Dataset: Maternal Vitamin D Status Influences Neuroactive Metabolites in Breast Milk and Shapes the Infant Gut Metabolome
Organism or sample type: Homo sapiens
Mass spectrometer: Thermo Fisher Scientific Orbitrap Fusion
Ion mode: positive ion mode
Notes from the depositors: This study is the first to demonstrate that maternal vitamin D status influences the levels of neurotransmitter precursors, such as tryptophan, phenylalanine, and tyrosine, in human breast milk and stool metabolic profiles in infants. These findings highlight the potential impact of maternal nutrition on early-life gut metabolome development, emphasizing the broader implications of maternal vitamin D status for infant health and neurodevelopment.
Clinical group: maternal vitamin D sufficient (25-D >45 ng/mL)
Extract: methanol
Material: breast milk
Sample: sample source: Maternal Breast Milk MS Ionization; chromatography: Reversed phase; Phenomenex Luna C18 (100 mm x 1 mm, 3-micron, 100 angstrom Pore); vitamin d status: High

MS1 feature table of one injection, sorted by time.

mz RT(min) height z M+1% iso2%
172.9564 2.72 1.2e4 - - -
372.3038 2.76 1.7e4 - - -
371.3286 2.78 9.5e4 - - -
183.0501 2.80 1.3e4 - - -
371.2285 2.80 1.3e4 - - -
404.3452 2.83 1.3e4 - - -
371.2985 2.85 6.2e4 - - -
265.1798 2.85 2.4e4 - - -
434.3007 2.85 1.3e4 - - -
610.2249 2.86 2.0e4 - - -
185.0808 2.87 1.7e4 - - -
277.1798 2.88 4.2e4 - - -
371.2922 2.88 1.7e4 - - -
371.3464 2.88 1.4e4 - - -
297.2787 2.89 1.4e4 - - -
447.1166 2.90 1.4e4 - - -
445.0483 2.91 2.4e4 - - -
211.0965 2.91 1.4e4 - - -
203.1067 2.91 2.4e4 - - -
405.3212 2.92 6.1e4 1 22 -
387.3104 2.92 3.5e4 - - -
164.9481 2.92 2.8e4 - - -
166.0533 2.92 1.8e4 - - -
133.0496 2.92 1.4e4 - - -
371.4009 2.92 1.4e4 - - -
161.0961 2.93 4.7e4 - - -
361.2409 2.93 2.8e4 - - -
404.3452 2.93 1.5e4 - - -
445.1195 2.94 5.6e4 - - -
372.1006 2.94 1.6e4 - - -
269.2838 2.94 1.5e4 - - -
166.0499 2.94 1.3e4 - - -
288.9664 2.94 1.7e4 - - -
107.0856 2.94 1.4e4 - - -
379.2509 2.95 4.2e4 - - -
286.9694 2.95 2.8e4 - - -
451.2904 2.95 1.7e4 - - -
257.2475 2.95 1.3e4 - - -
295.2631 2.95 1.2e4 - - -
397.0422 2.95 1.2e4 - - -
